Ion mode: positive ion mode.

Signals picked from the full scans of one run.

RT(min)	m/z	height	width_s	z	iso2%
3.31	774.346	2.9e3	2	-	-
3.31	741.707	1.1e4	2	3	-
3.31	557.304	7.1e3	2	3	-
3.31	736.379	4.7e3	2	2	-
3.31	566.270	3.8e3	2	-	-
3.31	754.359	3.3e3	2	3	-
3.31	234.147	3.2e3	2	-	-
3.32	602.851	1.6e4	2	2	-
3.32	285.131	5.7e3	2	-	-
3.32	635.824	3.3e3	2	2	-
3.32	621.825	2.9e3	2	2	-
3.32	369.146	4.1e3	3	-	-
3.32	613.841	2.8e3	2	-	-
3.33	185.114	1.2e4	2	-	-
3.33	597.566	8.9e3	2	2	-
3.33	597.315	6.7e3	2	2	-
3.33	797.774	4.2e3	2	-	-
3.33	759.077	4.0e3	2	3	-
3.33	796.083	3.7e3	2	3	-
3.33	569.809	3.4e3	2	-	-
3.33	569.558	2.9e3	2	2	-
3.33	987.729	2.2e4	2	1	-
3.33	987.475	1.8e4	2	2	-
3.33	857.368	1.3e4	3	-	-
3.33	714.809	1.3e4	2	-	-
3.33	779.793	1.1e4	2	-	-
3.33	988.223	1.1e4	3	-	-
3.33	591.644	1.0e4	2	3	-
3.33	952.521	8.5e3	5	-	-
3.33	987.225	8.4e3	2	-	-
3.33	743.394	7.6e3	2	3	-
3.33	714.977	6.6e3	2	-	-
3.33	845.965	5.8e3	4	-	-
3.33	758.049	4.1e3	3	-	-
3.33	952.965	4.0e3	6	-	-
3.33	361.138	3.6e3	3	-	-
3.33	801.160	3.1e3	2	-	-
3.33	996.957	3.0e3	2	2	-
3.33	247.083	2.9e3	3	-	-
3.33	886.959	2.8e3	2	2	-
3.34	779.519	1.7e4	5	-	-
3.34	779.700	1.5e4	5	-	-
3.34	857.471	1.4e4	4	-	-
3.34	857.572	1.1e4	4	-	-
3.34	769.246	9.2e3	4	-	-
3.34	846.169	5.1e3	6	-	-
3.34	766.702	3.9e3	4	-	-
3.34	766.856	3.5e3	4	-	-
3.34	604.293	3.2e3	3	3	-
3.34	952.632	8.3e3	4	-	-
3.34	952.410	7.4e3	4	3	-
3.34	952.854	6.3e3	4	-	-
3.34	769.426	5.1e3	4	-	-
3.34	689.018	4.9e3	2	3	-
3.34	651.055	3.9e3	2	-	-
3.34	712.008	3.4e3	3	-	-
3.34	830.676	3.0e3	6	-	-
3.34	762.382	2.9e3	3	3	-
3.35	857.775	5.4e3	4	-	-
3.35	725.390	3.3e3	2	3	-
3.35	256.954	2.8e3	13	-	-
3.35	705.224	7.6e3	4	-	-
3.35	603.285	6.6e3	2	3	-
3.35	529.333	5.7e3	2	1	-
3.35	705.394	5.4e3	3	-	-
3.35	869.924	3.2e3	3	2	-
3.36	240.150	1.5e4	2	-	-
3.36	722.886	6.7e3	2	2	-
3.36	558.262	5.0e3	2	2	-
3.36	383.154	3.7e3	2	3	-
3.36	678.849	2.0e4	2	2	-
3.36	547.270	1.8e4	2	2	-
3.36	566.245	1.1e4	2	2	-
3.36	793.444	7.9e3	2	1	-
3.36	537.019	6.1e3	2	-	-
3.36	569.253	5.7e3	2	2	-
3.36	365.182	5.6e3	2	3	-
3.36	586.804	5.3e3	2	2	-
3.36	465.551	4.1e3	2	3	-
3.36	940.521	3.1e3	3	1	-
3.37	563.763	5.4e3	3	2	-
3.37	490.277	4.4e3	2	2	-
3.37	564.261	3.9e3	3	-	-
3.37	650.823	3.7e3	2	-	-
3.37	942.395	5.6e3	2	2	-
3.37	650.571	3.3e3	3	-	-
3.37	679.963	2.8e3	3	-	-
3.38	940.062	1.1e4	4	-	-
3.38	940.299	5.2e3	4	-	-
3.38	857.671	4.9e3	1	-	-
3.38	659.668	4.7e3	2	-	-
3.38	257.135	3.8e3	3	-	-
3.38	535.561	3.5e3	3	-	-
3.38	566.640	3.2e3	2	3	-
3.38	713.405	3.1e3	2	3	-
3.38	535.309	3.5e3	2	2	-
3.38	341.129	2.8e3	2	-	-
3.39	939.945	9.2e3	5	-	-
3.39	940.181	8.9e3	5	-	-
3.39	697.339	8.6e3	2	3	-
3.39	998.938	6.9e3	4	-	-
3.39	887.836	4.5e3	3	-	-
3.39	998.813	1.1e4	5	-	-
3.39	887.947	4.2e3	3	-	-
3.40	999.063	4.1e3	5	-	-
3.42	812.416	5.6e3	2	1	-
3.42	634.820	4.1e3	2	2	-
3.42	425.686	3.5e3	2	2	-
3.42	586.778	3.3e3	2	2	-
3.42	940.354	3.0e3	2	-	-
3.43	203.063	9.9e3	3	-	-
3.43	388.191	6.5e3	2	2	-
3.43	654.341	4.9e3	3	-	-
3.43	654.144	4.0e3	2	-	-
3.43	805.390	3.0e3	2	-	-
3.44	194.156	5.3e3	4	-	-
3.44	873.942	1.9e4	2	2	-
3.44	595.614	7.6e3	2	3	-
3.44	446.964	4.3e3	2	2	-
3.44	447.213	3.6e3	3	-	-
3.44	582.966	3.4e3	3	3	-
3.44	892.916	2.9e3	3	1	-
3.45	637.865	2.1e4	2	2	-
3.45	707.950	8.4e3	2	3	-
3.45	887.891	3.0e3	2	-	-
3.46	638.014	3.1e3	2	-	-
3.47	584.268	4.1e3	3	2	-
3.48	573.280	1.2e4	2	2	-
3.48	592.252	9.4e3	2	2	-
3.48	395.170	6.0e3	2	3	-
3.48	229.139	4.3e3	3	-	-
3.48	588.830	3.8e3	2	2	-
3.48	747.401	3.3e3	2	-	-
3.48	393.180	2.9e3	3	2	-
3.49	304.247	1.1e4	2	1	-
3.49	719.703	6.0e3	2	3	-
3.49	229.142	4.0e3	3	-	-
3.49	748.736	3.9e3	2	3	-
3.49	199.188	3.8e3	180	-	-
3.49	272.933	9.6e3	184	-	-
3.49	129.979	3.1e3	82	-	-
3.50	331.208	9.5e3	4	1	-
3.50	614.324	4.4e3	3	2	-
3.50	748.886	2.9e3	4	-	-
3.50	737.393	6.5e3	4	2	-
3.51	185.022	6.9e3	44	-	-
3.51	98.984	5.5e3	3	-	-
3.51	183.078	3.4e3	2	-	-
3.52	280.100	7.0e3	2	-	-
3.52	100.112	4.2e3	1	-	-
3.52	282.903	3.8e3	10	-	-
3.52	344.874	3.6e3	154	-	-
3.53	255.945	2.0e4	7	-	-
3.53	256.954	3.2e3	14	-	-
3.53	118.121	7.4e3	13	-	-
3.54	520.249	3.2e3	2	2	-
3.54	193.130	3.7e3	2	-	-
3.54	707.876	3.7e3	2	-	-
3.55	712.048	1.8e4	2	3	-
3.55	551.786	1.5e4	2	2	-
3.55	707.628	3.8e3	2	-	-
3.55	219.214	6.6e3	2	-	-
3.56	678.572	6.5e3	3	-	-
3.56	678.772	6.4e3	3	-	-
3.56	678.973	4.5e3	3	-	-
3.56	689.877	1.2e4	2	2	-
3.56	689.627	7.8e3	2	2	-
3.56	847.962	6.1e3	2	2	-
3.56	648.765	4.9e3	2	2	-
3.56	613.997	3.6e3	2	3	-
3.56	678.371	3.6e3	3	1	-
3.56	847.710	3.2e3	2	2	-
3.57	779.401	1.4e4	2	3	-
3.57	877.956	7.6e3	2	2	-
3.57	920.989	5.8e3	3	1	-
3.57	617.305	4.9e3	3	2	-
3.57	594.542	4.7e3	2	-	-
3.57	635.979	3.3e3	3	3	-
3.57	921.486	3.0e3	3	-	-
3.57	626.645	2.9e3	3	3	-
3.57	740.646	2.8e3	4	-	-
3.57	594.293	3.9e3	2	2	-
3.57	792.049	3.6e3	2	3	-
3.57	740.396	3.4e3	4	2	-
3.57	598.287	3.2e3	2	3	-
3.58	787.058	3.1e3	2	3	-
3.59	599.978	6.5e3	2	3	-
3.59	282.907	3.5e3	5	-	-
3.60	640.981	4.2e3	2	3	-
3.60	695.881	1.4e4	2	2	-
3.60	714.854	6.4e3	2	2	-
3.60	706.871	5.7e3	2	2	-
3.60	476.906	5.2e3	2	-	-
3.60	613.341	3.9e3	2	2	-
3.61	236.164	5.2e3	4	-	-
3.61	236.999	3.0e3	9	-	-
3.61	703.574	1.1e4	20	-	-
3.61	894.649	1.0e4	2	2	-
3.61	607.300	7.2e3	3	2	-
3.61	607.799	6.7e3	3	-	-
3.61	236.168	5.5e3	4	-	-
3.61	809.397	5.4e3	3	3	-
3.61	904.384	4.3e3	2	-	-
3.61	904.136	3.6e3	2	2	-
3.61	885.164	3.4e3	3	2	-
3.61	885.412	3.3e3	2	-	-
3.61	900.143	2.8e3	2	-	-
3.62	607.552	9.7e3	3	2	-
3.62	118.064	7.8e3	3	-	-
3.62	617.037	2.8e3	3	-	-
3.62	149.059	1.6e4	3	1	-
3.62	894.393	6.3e3	3	2	-
3.62	217.104	5.7e3	3	-	-
3.62	199.130	5.1e3	1	-	-
3.62	295.049	4.6e3	3	-	-
3.63	525.453	8.6e3	3	-	-
3.63	704.577	4.4e3	21	-	-
3.63	672.086	4.2e3	2	-	-
3.63	671.585	3.1e3	2	-	-
3.63	661.551	2.8e3	3	2	-
3.63	655.810	2.2e4	2	2	-
3.63	525.052	2.1e4	2	-	-
3.63	525.250	1.6e4	2	-	-
3.63	874.076	1.6e4	2	3	-
3.63	524.853	1.4e4	3	1	-
3.63	868.752	7.9e3	2	3	-
3.63	517.462	7.1e3	3	-	-
3.63	652.069	6.7e3	2	2	-
3.63	665.547	6.2e3	3	2	-
3.63	652.317	5.9e3	2	2	-
3.63	517.664	5.4e3	2	-	-
3.63	671.835	4.8e3	2	2	-
3.63	886.725	4.6e3	2	3	-
3.63	651.813	4.4e3	2	1	-
3.63	517.260	4.3e3	2	-	-
3.63	665.296	4.2e3	3	2	-
3.63	521.854	3.0e3	3	-	-
3.64	525.651	4.5e3	2	-	-
3.64	881.401	4.0e3	3	3	-
3.64	725.554	3.8e3	13	1	-
3.64	660.052	3.2e3	2	2	-
3.64	532.838	2.8e3	2	-	-
3.64	736.147	2.0e4	2	1	-
3.64	746.136	6.4e3	2	-	-
3.64	981.192	6.0e3	2	3	-
3.64	745.886	4.8e3	3	2	-
3.64	745.634	4.2e3	2	-	-
3.64	597.109	3.4e3	2	-	-
3.65	596.911	4.2e3	2	-	-
3.65	234.203	3.4e3	3	-	-
3.66	331.202	3.2e3	2	-	-
3.66	282.903	3.6e3	4	-	-
3.68	709.351	6.3e3	3	3	-
3.68	371.264	5.7e3	24	-	-
3.68	892.472	4.2e3	2	-	-
3.68	532.265	4.2e3	3	2	-
3.68	704.025	3.5e3	3	3	-
3.68	892.674	3.2e3	3	-	-
3.68	177.952	2.9e3	23	-	-
3.68	885.082	1.9e4	2	-	-
3.68	737.735	1.7e4	3	-	-
3.68	696.702	1.2e4	3	3	-
3.68	884.280	1.0e4	3	-	-
3.68	885.281	9.7e3	2	-	-
3.68	737.070	9.6e3	2	1	-
3.68	743.725	6.7e3	2	-	-
3.68	718.680	5.7e3	3	3	-
3.68	892.273	5.5e3	3	-	-
3.68	743.560	4.9e3	2	3	-
3.68	532.514	4.8e3	3	2	-
3.68	892.065	4.7e3	3	-	-
3.68	741.068	2.9e3	2	-	-
3.68	889.072	2.8e3	3	-	-
3.69	718.687	5.3e3	4	3	-
3.69	892.463	4.5e3	3	-	-
3.69	738.066	4.3e3	2	-	-
3.71	255.942	1.8e4	10	-	-
3.71	593.332	1.4e4	2	1	-
3.73	591.316	1.4e4	3	1	-
3.73	857.460	4.0e3	2	3	-
3.74	678.319	3.1e3	4	2	-
3.74	659.346	7.1e3	4	2	-
3.74	452.546	2.8e3	4	3	-
3.75	82.014	3.6e3	155	-	-
3.76	326.084	8.4e3	2	-	-
3.76	264.121	5.5e3	3	-	-
3.77	853.257	3.1e3	3	-	-
3.77	772.913	3.0e3	3	2	-
3.77	914.093	1.9e4	3	1	-
3.77	914.296	1.8e4	3	-	-
3.77	913.893	1.5e4	3	1	-
3.77	914.496	1.2e4	3	-	-
3.77	239.966	1.0e4	96	-	-
3.77	761.586	9.8e3	20	3	-
3.77	914.693	7.0e3	3	-	-
3.77	913.693	5.9e3	3	-	-
3.77	768.074	3.7e3	3	3	-
3.77	318.205	3.7e3	2	-	-
3.77	853.660	3.1e3	2	-	-
3.78	761.744	1.5e4	3	3	-
3.78	773.169	4.3e3	3	2	-
3.78	768.238	4.1e3	2	3	-
3.78	921.882	3.8e3	3	-	-
3.78	921.684	3.7e3	3	-	-
3.78	118.121	7.3e3	14	-	-
3.79	766.698	6.8e3	3	3	-
3.79	385.147	1.1e4	3	1	-
3.80	818.729	1.0e4	3	3	-
3.80	819.727	5.5e3	3	-	-
3.80	732.554	4.5e3	23	-	-
3.80	624.037	4.2e3	2	2	-
3.80	623.785	3.0e3	2	2	-
3.82	204.174	3.6e3	3	-	-
3.83	872.223	7.7e3	2	-	-
3.83	871.976	7.5e3	2	2	-
3.83	871.723	4.0e3	2	-	-
3.83	733.016	3.5e3	3	3	-
3.83	398.761	3.4e3	24	2	-
3.84	315.177	3.8e3	3	-	-
3.85	785.047	4.4e3	3	3	-
3.85	256.954	3.2e3	8	-	-
3.86	282.907	3.8e3	3	-	-
3.86	759.571	4.5e3	20	-	-
3.86	648.680	3.9e3	3	3	-
3.86	778.615	3.2e3	3	-	-
3.86	778.214	3.1e3	3	-	-
3.86	317.210	2.9e3	3	-	-
3.87	353.231	6.2e3	3	1	-
3.87	393.221	5.7e3	3	-	-
3.87	648.847	4.8e3	3	-	-
3.87	778.414	3.8e3	3	-	-
3.89	754.528	3.2e3	7	-	-
3.90	758.568	1.1e4	21	-	-
3.90	986.721	9.5e3	3	-	-
3.90	987.322	5.2e3	3	-	-
3.90	809.582	3.0e3	3	-	-
3.90	786.258	9.9e3	3	3	-
3.90	986.923	9.0e3	3	-	-
3.90	822.271	7.5e3	3	3	-
3.90	986.520	7.1e3	3	1	-
3.90	822.771	6.9e3	3	-	-
3.90	987.123	6.8e3	3	-	-
3.90	951.094	3.3e3	2	-	-
3.91	786.425	1.7e4	3	-	-
3.91	943.505	1.5e4	3	1	-
3.91	943.707	1.4e4	3	-	-
3.91	943.306	1.1e4	3	1	-
3.91	943.906	1.1e4	3	-	-
3.91	786.757	1.0e4	3	-	-
3.91	822.436	9.8e3	3	-	-
3.91	780.550	7.0e3	9	1	-
3.91	944.108	6.0e3	3	-	-
3.91	786.089	4.9e3	3	1	-
3.91	943.103	4.4e3	3	-	-
3.91	951.294	3.2e3	3	-	-
3.92	782.565	1.4e4	10	-	-
3.92	792.745	3.3e3	3	-	-
3.94	806.574	4.3e3	7	-	-
3.94	809.926	3.2e3	3	2	-
3.94	810.181	3.0e3	2	-	-
3.94	679.857	2.9e3	3	-	-
3.95	760.583	2.0e4	23	-	-
3.95	784.581	6.2e3	20	-	-
3.95	399.769	4.7e3	29	-	-
3.95	808.581	6.9e3	14	1	-
3.96	787.603	4.1e3	11	1	-
3.97	783.570	5.2e3	11	-	-
3.97	412.776	2.9e3	23	-	-
3.98	810.596	4.9e3	22	-	-
3.98	282.907	3.4e3	3	-	-
3.98	841.446	3.2e3	2	-	-
3.99	743.947	3.4e3	3	-	-
3.99	836.818	6.4e3	3	-	-
3.99	837.069	5.4e3	3	-	-
4.00	956.216	7.0e3	3	-	-
4.00	836.941	6.6e3	3	-	-
4.00	956.502	6.3e3	3	-	-
4.00	956.071	5.7e3	3	-	-
4.00	836.692	5.0e3	2	-	-
4.00	956.646	3.8e3	3	-	-
4.00	956.786	3.0e3	2	-	-
4.00	955.928	2.8e3	3	1	-
4.00	956.360	7.7e3	3	-	-
4.00	890.705	2.8e3	3	-	-
4.01	198.940	1.3e4	5	-	-
4.01	280.099	6.4e3	1	-	-
4.03	788.620	3.2e3	13	-	-
4.03	255.945	1.6e4	2	-	-
4.05	923.910	3.7e3	3	-	-
4.05	923.763	3.8e3	3	-	-
4.05	924.053	3.4e3	2	-	-
4.07	847.770	3.2e3	3	-	-
4.08	846.950	1.7e4	3	3	-
4.08	853.272	4.0e3	2	3	-
4.08	846.778	1.1e4	4	3	-
4.08	846.614	4.8e3	3	-	-
4.08	853.101	2.8e3	2	3	-
4.09	282.903	3.3e3	2	-	-
4.10	758.822	2.9e3	3	-	-
4.11	788.616	3.6e3	10	-	-
